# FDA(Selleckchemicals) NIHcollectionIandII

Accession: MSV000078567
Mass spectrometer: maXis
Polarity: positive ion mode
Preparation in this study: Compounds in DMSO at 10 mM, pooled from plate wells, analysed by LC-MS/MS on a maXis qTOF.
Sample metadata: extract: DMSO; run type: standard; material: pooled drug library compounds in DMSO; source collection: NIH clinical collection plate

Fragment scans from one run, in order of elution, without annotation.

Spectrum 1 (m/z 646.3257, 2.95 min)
mz:646.319 int:100; mz:624.817 int:23; mz:625.319 int:14; mz:638.306 int:13; mz:638.808 int:12; mz:637.806 int:11; mz:249.098 int:8; mz:596.787 int:7; mz:221.104 int:7; mz:625.824 int:7; mz:610.270 int:6; mz:609.766 int:6; mz:597.283 int:6; mz:601.263 int:5

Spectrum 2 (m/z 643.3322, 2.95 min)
mz:624.819 int:100; mz:637.807 int:73; mz:625.322 int:71; mz:221.103 int:54; mz:249.098 int:52; mz:596.785 int:38; mz:638.305 int:37; mz:522.212 int:27; mz:523.730 int:24; mz:601.264 int:22; mz:532.237 int:20; mz:560.270 int:20; mz:372.208 int:19; mz:159.094 int:18

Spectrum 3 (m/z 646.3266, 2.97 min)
mz:646.320 int:100; mz:625.316 int:18; mz:249.099 int:15; mz:637.807 int:14; mz:624.812 int:12; mz:638.303 int:12; mz:596.779 int:11; mz:638.805 int:10; mz:618.292 int:8; mz:597.293 int:7; mz:436.874 int:7; mz:600.773 int:7; mz:523.732 int:6; mz:422.274 int:6

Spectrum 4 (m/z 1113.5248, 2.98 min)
mz:568.250 int:100; mz:298.145 int:72; mz:299.146 int:31; mz:569.260 int:23; mz:1113.517 int:20; mz:266.115 int:16; mz:264.959 int:11; mz:198.061 int:11; mz:566.821 int:9; mz:931.860 int:9; mz:567.655 int:9; mz:570.268 int:9; mz:624.193 int:9; mz:300.158 int:8

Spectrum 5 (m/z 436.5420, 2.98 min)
mz:436.537 int:100; mz:431.194 int:15; mz:430.857 int:11; mz:424.170 int:11; mz:391.100 int:9; mz:386.310 int:8; mz:334.806 int:8; mz:417.851 int:8; mz:416.856 int:7; mz:368.114 int:7; mz:414.183 int:7; mz:422.221 int:7; mz:431.529 int:7; mz:331.826 int:7

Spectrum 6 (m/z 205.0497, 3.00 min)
mz:167.072 int:100; mz:203.049 int:82; mz:168.079 int:47; mz:205.047 int:39; mz:202.042 int:26; mz:125.015 int:15; mz:151.116 int:9; mz:157.977 int:9; mz:117.055 int:8; mz:167.106 int:8; mz:140.062 int:8; mz:169.087 int:8; mz:54.929 int:7; mz:128.947 int:7

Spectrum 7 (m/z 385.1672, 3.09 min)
mz:385.164 int:100; mz:383.147 int:10; mz:261.096 int:7; mz:356.096 int:6; mz:128.068 int:6; mz:137.061 int:6; mz:268.144 int:6; mz:160.970 int:6; mz:383.215 int:6; mz:137.088 int:6; mz:258.897 int:5; mz:205.075 int:5; mz:240.882 int:5

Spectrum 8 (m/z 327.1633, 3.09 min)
mz:295.130 int:100; mz:137.059 int:70; mz:138.061 int:46; mz:163.077 int:44; mz:298.063 int:40; mz:294.283 int:39; mz:150.091 int:39; mz:105.071 int:38; mz:182.087 int:32; mz:151.076 int:28; mz:297.064 int:27; mz:136.963 int:26; mz:122.036 int:26; mz:139.065 int:26

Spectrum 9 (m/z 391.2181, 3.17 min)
mz:174.092 int:100; mz:391.214 int:82; mz:218.132 int:18; mz:175.099 int:16; mz:159.067 int:10; mz:149.024 int:8; mz:62.884 int:8; mz:195.062 int:7; mz:167.039 int:6; mz:329.121 int:6; mz:299.108 int:6; mz:329.182 int:6; mz:349.172 int:6; mz:143.074 int:5

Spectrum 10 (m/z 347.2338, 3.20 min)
mz:347.229 int:100; mz:198.057 int:39; mz:297.146 int:20; mz:180.045 int:11; mz:166.083 int:9; mz:297.192 int:9; mz:151.099 int:8; mz:241.887 int:8; mz:245.846 int:8; mz:136.074 int:8; mz:161.089 int:8; mz:201.101 int:8; mz:184.026 int:8; mz:300.775 int:8

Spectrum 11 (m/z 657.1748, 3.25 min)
mz:360.048 int:100; mz:362.044 int:62; mz:361.050 int:51; mz:217.000 int:35; mz:218.996 int:30; mz:201.975 int:26; mz:363.048 int:17; mz:234.000 int:12; mz:358.028 int:12; mz:152.056 int:12; mz:301.980 int:10; mz:215.986 int:10; mz:176.821 int:9; mz:235.999 int:8

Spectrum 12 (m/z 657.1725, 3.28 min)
mz:360.049 int:100; mz:362.046 int:43; mz:361.051 int:31; mz:216.998 int:23; mz:217.990 int:16; mz:201.972 int:12; mz:358.035 int:10; mz:202.976 int:9; mz:363.050 int:9; mz:233.999 int:9; mz:340.019 int:9; mz:318.990 int:8; mz:320.981 int:8; mz:215.990 int:7

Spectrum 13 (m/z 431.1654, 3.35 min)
mz:395.183 int:100; mz:396.185 int:25; mz:413.189 int:6; mz:380.163 int:4; mz:397.185 int:4; mz:377.173 int:3; mz:414.188 int:3; mz:312.759 int:2; mz:293.812 int:2

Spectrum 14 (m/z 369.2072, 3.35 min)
mz:369.204 int:100; mz:240.934 int:10; mz:351.268 int:7; mz:291.123 int:6; mz:313.006 int:6; mz:238.091 int:6; mz:367.311 int:6; mz:197.147 int:6; mz:350.235 int:6

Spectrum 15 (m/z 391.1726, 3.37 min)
mz:391.169 int:100; mz:121.067 int:19; mz:197.095 int:19; mz:278.163 int:17; mz:289.168 int:16; mz:319.172 int:14; mz:210.105 int:14; mz:240.144 int:13; mz:279.174 int:13; mz:173.095 int:13; mz:263.147 int:13; mz:133.068 int:12; mz:223.112 int:12; mz:355.188 int:11

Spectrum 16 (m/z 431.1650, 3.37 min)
mz:395.184 int:100; mz:396.188 int:22; mz:413.194 int:7; mz:380.161 int:5; mz:397.194 int:4; mz:204.112 int:4; mz:344.693 int:3; mz:302.940 int:3; mz:369.191 int:3; mz:428.378 int:3; mz:226.960 int:3; mz:233.139 int:3; mz:414.198 int:3; mz:377.165 int:3

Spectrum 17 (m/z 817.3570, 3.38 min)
mz:409.177 int:100; mz:391.168 int:51; mz:411.178 int:33; mz:393.165 int:29; mz:410.180 int:27; mz:279.172 int:20; mz:392.173 int:20; mz:373.204 int:17; mz:264.150 int:13; mz:355.190 int:13; mz:412.176 int:12; mz:171.082 int:12; mz:301.158 int:11; mz:237.130 int:10

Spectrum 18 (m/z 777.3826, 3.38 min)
mz:395.184 int:100; mz:431.159 int:61; mz:449.172 int:33; mz:777.377 int:32; mz:433.157 int:27; mz:396.188 int:13; mz:432.158 int:13; mz:370.201 int:12; mz:369.206 int:11; mz:450.177 int:10; mz:703.018 int:10; mz:419.950 int:9; mz:393.068 int:8; mz:413.191 int:8

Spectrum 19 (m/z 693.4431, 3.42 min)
mz:347.220 int:100; mz:348.227 int:37; mz:301.223 int:10; mz:215.142 int:10; mz:349.227 int:9; mz:197.135 int:7; mz:311.203 int:7; mz:260.983 int:6; mz:330.214 int:6; mz:269.190 int:6; mz:277.953 int:6; mz:427.105 int:6; mz:97.065 int:5; mz:293.686 int:5

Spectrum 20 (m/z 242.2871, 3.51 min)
mz:242.285 int:100; mz:142.159 int:18; mz:208.110 int:5; mz:107.965 int:5; mz:186.054 int:5; mz:60.028 int:4; mz:186.220 int:4; mz:113.061 int:4; mz:119.850 int:4; mz:132.074 int:4; mz:179.996 int:4; mz:208.173 int:4; mz:160.050 int:4; mz:100.114 int:4

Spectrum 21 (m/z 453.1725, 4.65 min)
mz:453.167 int:100; mz:433.804 int:9; mz:278.216 int:9; mz:451.296 int:8; mz:125.012 int:8; mz:392.808 int:8; mz:411.042 int:7; mz:306.867 int:7; mz:297.152 int:6; mz:238.925 int:6

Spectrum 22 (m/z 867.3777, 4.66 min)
mz:453.169 int:100; mz:454.171 int:28; mz:455.166 int:16; mz:449.758 int:5; mz:456.161 int:4; mz:824.714 int:4; mz:437.194 int:4; mz:711.062 int:4; mz:753.362 int:4; mz:806.169 int:4; mz:199.912 int:4; mz:158.968 int:4; mz:713.633 int:4; mz:791.174 int:4

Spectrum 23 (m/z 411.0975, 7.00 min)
mz:411.095 int:100; mz:371.163 int:6; mz:301.137 int:6; mz:302.151 int:5; mz:341.241 int:4; mz:166.037 int:4; mz:323.225 int:4; mz:378.852 int:4; mz:332.980 int:4; mz:245.232 int:4; mz:226.963 int:4; mz:372.172 int:3

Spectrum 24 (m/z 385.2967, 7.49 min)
mz:385.293 int:100; mz:325.667 int:11; mz:343.154 int:9; mz:383.176 int:9; mz:177.964 int:8; mz:325.216 int:8; mz:323.136 int:8; mz:269.868 int:8; mz:383.293 int:8

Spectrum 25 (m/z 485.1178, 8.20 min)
mz:485.114 int:100; mz:226.957 int:7; mz:427.069 int:5; mz:248.121 int:4; mz:383.168 int:4; mz:281.893 int:4; mz:279.196 int:3; mz:229.088 int:3; mz:198.062 int:3; mz:189.962 int:3; mz:330.910 int:3; mz:268.816 int:3

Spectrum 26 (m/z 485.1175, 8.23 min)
mz:485.113 int:100; mz:471.072 int:5; mz:482.306 int:4; mz:278.947 int:3; mz:329.185 int:3; mz:322.939 int:3; mz:330.393 int:3; mz:482.798 int:3; mz:333.958 int:3; mz:132.949 int:3; mz:344.907 int:3

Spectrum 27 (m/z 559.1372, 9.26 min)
mz:559.133 int:100; mz:269.169 int:4; mz:226.961 int:3; mz:288.924 int:3; mz:223.064 int:3; mz:301.209 int:2; mz:557.469 int:2; mz:366.908 int:2; mz:556.543 int:2

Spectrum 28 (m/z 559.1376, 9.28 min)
mz:559.132 int:100; mz:424.910 int:6; mz:354.889 int:5; mz:413.908 int:5; mz:557.000 int:5; mz:399.806 int:5; mz:363.937 int:4; mz:489.724 int:4; mz:286.959 int:4; mz:289.910 int:4; mz:353.020 int:4; mz:537.875 int:4; mz:333.403 int:4; mz:418.887 int:4

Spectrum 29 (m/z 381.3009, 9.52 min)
mz:381.298 int:100; mz:158.964 int:6; mz:367.682 int:6; mz:270.928 int:5; mz:145.950 int:5; mz:253.882 int:4; mz:254.066 int:4; mz:226.954 int:4; mz:243.950 int:4

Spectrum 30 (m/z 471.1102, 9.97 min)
mz:471.105 int:100; mz:172.116 int:30; mz:116.054 int:19; mz:286.038 int:14; mz:128.144 int:13; mz:173.118 int:11; mz:210.075 int:8; mz:288.039 int:8; mz:117.056 int:5; mz:226.952 int:5; mz:296.037 int:5; mz:415.244 int:5; mz:208.072 int:5; mz:443.017 int:5

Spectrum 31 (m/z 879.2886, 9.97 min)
mz:471.104 int:100; mz:473.102 int:51; mz:172.115 int:21; mz:474.106 int:20; mz:472.106 int:18; mz:475.097 int:13; mz:173.119 int:8; mz:286.031 int:8; mz:352.802 int:7; mz:702.875 int:7; mz:430.911 int:7; mz:408.974 int:7; mz:404.927 int:6; mz:217.120 int:6

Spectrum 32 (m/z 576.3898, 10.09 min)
mz:576.383 int:100; mz:226.957 int:11; mz:574.398 int:9; mz:573.394 int:8; mz:306.901 int:7; mz:216.924 int:7; mz:421.244 int:7; mz:565.878 int:6; mz:446.894 int:6; mz:573.903 int:6; mz:439.773 int:6; mz:443.734 int:6; mz:358.278 int:6; mz:367.769 int:6

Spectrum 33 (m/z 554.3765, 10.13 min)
mz:554.372 int:100; mz:226.948 int:7; mz:298.179 int:6; mz:188.103 int:6; mz:518.822 int:5; mz:417.240 int:5; mz:430.908 int:5; mz:543.883 int:5; mz:525.288 int:5; mz:521.882 int:5; mz:200.952 int:5; mz:254.142 int:5; mz:544.896 int:5; mz:552.381 int:5

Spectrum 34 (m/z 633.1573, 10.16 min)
mz:633.151 int:100; mz:430.916 int:23; mz:362.925 int:23; mz:158.963 int:16; mz:226.954 int:15; mz:631.439 int:9; mz:159.968 int:5; mz:374.102 int:4; mz:498.898 int:4; mz:227.951 int:4; mz:599.409 int:4; mz:238.132 int:4; mz:432.942 int:4; mz:567.879 int:4

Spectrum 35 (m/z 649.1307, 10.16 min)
mz:649.128 int:100; mz:226.955 int:21; mz:447.896 int:12; mz:362.924 int:10; mz:533.420 int:10; mz:589.408 int:9; mz:325.039 int:8; mz:198.976 int:8; mz:238.903 int:8; mz:647.434 int:8; mz:579.865 int:8; mz:645.480 int:8; mz:158.964 int:8; mz:379.920 int:8

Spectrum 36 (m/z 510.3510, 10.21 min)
mz:510.347 int:100; mz:397.230 int:13; mz:265.174 int:11; mz:304.897 int:11; mz:499.862 int:11; mz:226.953 int:9; mz:174.014 int:9; mz:376.887 int:9; mz:252.884 int:9; mz:371.159 int:8; mz:158.964 int:8; mz:226.891 int:8; mz:358.972 int:8; mz:378.833 int:8

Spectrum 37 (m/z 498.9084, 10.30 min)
mz:226.950 int:100; mz:158.965 int:15; mz:227.966 int:13; mz:362.924 int:12; mz:430.910 int:12; mz:294.940 int:10; mz:496.822 int:7; mz:392.827 int:6; mz:320.886 int:6; mz:459.296 int:6; mz:260.260 int:5; mz:287.019 int:5; mz:496.325 int:5; mz:363.063 int:5

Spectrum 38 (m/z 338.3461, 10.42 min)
mz:338.341 int:100; mz:321.313 int:18; mz:322.316 int:16; mz:303.305 int:15; mz:156.138 int:13; mz:171.153 int:13; mz:139.147 int:10; mz:212.197 int:10; mz:217.035 int:9; mz:125.098 int:8; mz:223.199 int:8; mz:297.299 int:8; mz:128.108 int:8; mz:97.104 int:8

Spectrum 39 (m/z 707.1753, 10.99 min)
mz:707.168 int:100; mz:226.952 int:18; mz:430.913 int:15; mz:705.477 int:11; mz:362.924 int:10; mz:431.911 int:6; mz:567.897 int:5; mz:158.967 int:5; mz:263.138 int:4; mz:223.077 int:4; mz:227.955 int:3; mz:363.927 int:3; mz:437.884 int:3; mz:642.439 int:3

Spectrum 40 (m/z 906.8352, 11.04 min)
mz:226.952 int:100; mz:430.916 int:29; mz:770.853 int:29; mz:362.928 int:27; mz:566.886 int:25; mz:702.853 int:19; mz:294.936 int:18; mz:158.963 int:17; mz:636.876 int:15; mz:634.876 int:14; mz:838.844 int:13; mz:498.902 int:11; mz:95.052 int:10; mz:352.906 int:10

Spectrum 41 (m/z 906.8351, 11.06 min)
mz:226.953 int:100; mz:634.878 int:48; mz:770.854 int:43; mz:702.860 int:36; mz:430.917 int:33; mz:498.904 int:32; mz:362.929 int:25; mz:294.939 int:25; mz:566.892 int:21; mz:158.964 int:21; mz:635.870 int:15; mz:838.842 int:14; mz:431.917 int:10; mz:703.858 int:9

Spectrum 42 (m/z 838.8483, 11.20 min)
mz:702.864 int:100; mz:226.951 int:88; mz:362.928 int:74; mz:770.855 int:37; mz:430.915 int:36; mz:566.892 int:34; mz:838.847 int:27; mz:294.938 int:19; mz:703.866 int:19; mz:498.915 int:17; mz:634.876 int:12; mz:227.954 int:12; mz:498.887 int:11; mz:158.966 int:10

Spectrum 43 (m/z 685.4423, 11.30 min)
mz:685.436 int:100; mz:226.951 int:12; mz:502.886 int:6; mz:247.829 int:5; mz:230.941 int:5; mz:430.903 int:4; mz:681.459 int:4; mz:615.862 int:4; mz:170.088 int:4; mz:682.920 int:4; mz:362.932 int:4; mz:470.907 int:4; mz:474.307 int:4; mz:233.169 int:3

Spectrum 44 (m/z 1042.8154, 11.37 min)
mz:226.951 int:100; mz:430.915 int:36; mz:838.837 int:32; mz:362.927 int:30; mz:770.856 int:24; mz:702.870 int:22; mz:771.860 int:19; mz:906.823 int:18; mz:498.897 int:15; mz:294.940 int:12; mz:158.964 int:11; mz:1012.297 int:9; mz:779.840 int:9; mz:685.462 int:9

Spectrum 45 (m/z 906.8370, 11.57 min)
mz:226.952 int:100; mz:362.927 int:29; mz:634.874 int:28; mz:702.868 int:27; mz:158.966 int:23; mz:430.915 int:22; mz:566.891 int:21; mz:770.856 int:15; mz:363.925 int:8; mz:841.586 int:8; mz:294.938 int:7; mz:498.904 int:7; mz:624.938 int:6; mz:906.837 int:6

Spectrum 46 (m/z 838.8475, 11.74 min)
mz:226.952 int:100; mz:566.888 int:77; mz:702.861 int:53; mz:362.925 int:46; mz:430.915 int:44; mz:158.965 int:33; mz:634.872 int:32; mz:770.852 int:21; mz:498.903 int:18; mz:228.956 int:10; mz:703.875 int:9; mz:838.837 int:8; mz:294.943 int:8; mz:227.957 int:6

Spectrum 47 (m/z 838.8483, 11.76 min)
mz:226.953 int:100; mz:430.918 int:41; mz:566.889 int:38; mz:702.870 int:37; mz:634.884 int:29; mz:362.928 int:29; mz:158.966 int:22; mz:498.902 int:16; mz:227.957 int:12; mz:294.941 int:11; mz:838.845 int:9; mz:567.899 int:8; mz:703.874 int:6; mz:704.860 int:6

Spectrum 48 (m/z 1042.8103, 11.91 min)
mz:226.951 int:100; mz:430.913 int:34; mz:294.941 int:24; mz:362.927 int:21; mz:906.839 int:20; mz:770.856 int:18; mz:1042.810 int:11; mz:634.876 int:9; mz:498.908 int:9; mz:702.882 int:9; mz:983.545 int:8; mz:974.805 int:8; mz:363.926 int:7; mz:908.844 int:7

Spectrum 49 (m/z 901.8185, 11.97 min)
mz:226.951 int:100; mz:362.921 int:31; mz:770.850 int:31; mz:430.912 int:21; mz:566.894 int:17; mz:490.866 int:17; mz:702.870 int:16; mz:294.942 int:14; mz:158.962 int:13; mz:498.904 int:12; mz:634.882 int:12; mz:200.956 int:9; mz:838.843 int:9; mz:198.953 int:9

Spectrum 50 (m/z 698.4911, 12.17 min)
mz:226.951 int:100; mz:430.911 int:58; mz:362.923 int:27; mz:158.965 int:25; mz:498.900 int:18; mz:566.880 int:17; mz:634.874 int:12; mz:698.494 int:11; mz:294.938 int:10; mz:193.106 int:7; mz:307.902 int:6; mz:435.894 int:6; mz:226.991 int:6; mz:311.299 int:5

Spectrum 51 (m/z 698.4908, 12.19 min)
mz:226.951 int:100; mz:430.910 int:46; mz:566.889 int:34; mz:158.964 int:28; mz:362.927 int:23; mz:498.903 int:16; mz:634.873 int:15; mz:294.940 int:13; mz:312.305 int:12; mz:492.912 int:10; mz:499.905 int:10; mz:567.900 int:9; mz:196.833 int:9; mz:295.955 int:8

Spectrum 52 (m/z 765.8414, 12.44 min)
mz:226.951 int:100; mz:498.898 int:73; mz:158.964 int:39; mz:362.926 int:32; mz:430.909 int:26; mz:634.879 int:20; mz:294.936 int:18; mz:566.888 int:14; mz:110.982 int:12; mz:763.487 int:12; mz:241.116 int:10; mz:566.950 int:10; mz:420.887 int:9; mz:237.115 int:9
